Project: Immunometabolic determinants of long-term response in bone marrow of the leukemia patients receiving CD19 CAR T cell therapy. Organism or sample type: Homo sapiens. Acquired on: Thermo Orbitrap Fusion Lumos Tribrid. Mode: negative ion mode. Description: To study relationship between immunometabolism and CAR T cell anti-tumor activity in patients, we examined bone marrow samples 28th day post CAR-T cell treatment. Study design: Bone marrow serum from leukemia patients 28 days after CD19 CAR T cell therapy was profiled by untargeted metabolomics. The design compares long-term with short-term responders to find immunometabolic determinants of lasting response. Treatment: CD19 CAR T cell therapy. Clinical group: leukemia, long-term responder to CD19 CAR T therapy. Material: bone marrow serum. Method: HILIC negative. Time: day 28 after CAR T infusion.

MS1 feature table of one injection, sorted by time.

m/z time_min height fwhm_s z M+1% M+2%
114.9363 4.01 1.4e5 187 - - -
118.0590 4.02 9.4e5 32 1 14 -
246.9722 4.02 1.4e5 23 - - -
151.0261 4.02 6.2e5 15 - - -
71.0502 4.02 1.3e5 23 - - -
117.0605 4.03 2.0e5 31 - - -
509.3448 4.03 7.3e4 41 - - -
602.3476 4.03 7.1e4 32 - - -
313.2386 4.04 7.8e4 61 - - -
191.0198 4.05 9.5e5 45 - - -
117.0582 4.05 4.2e5 33 - - -
239.1137 4.06 3.6e5 17 - - -
265.1478 4.06 2.1e5 92 - - -
224.0280 4.06 7.5e4 21 - - -
172.9580 4.07 1.6e5 22 - - -
136.8917 4.07 1.5e5 29 - - -
212.0023 4.07 1.4e5 33 - - -
319.2313 4.07 7.9e4 93 - - -
369.0553 4.07 7.6e4 12 - - -
365.2675 4.07 7.6e4 46 - - -
112.0492 4.09 1.8e5 20 - - -
159.0243 4.09 9.4e4 20 - - -
366.1536 4.10 2.8e5 17 - - -
157.0273 4.10 2.4e5 21 - - -
359.1098 4.10 1.4e5 13 - - -
229.9888 4.11 4.8e5 18 - - -
71.0138 4.11 3.8e5 103 - - -
220.9759 4.11 3.1e5 11 - - -
160.9374 4.11 2.2e5 24 - - -
79.9573 4.11 1.8e5 97 - - -
247.0994 4.11 1.3e5 19 - - -
311.1855 4.11 8.4e4 28 - - -
207.0130 4.11 7.9e4 21 - - -
134.8946 4.12 4.8e5 33 - - -
225.0244 4.12 2.2e5 21 - - -
353.0605 4.12 2.0e5 17 - - -
305.2157 4.12 1.9e5 80 - - -
342.9876 4.12 1.4e5 10 - - -
307.0844 4.12 1.1e5 24 - - -
211.9769 4.12 1.1e5 20 - - -
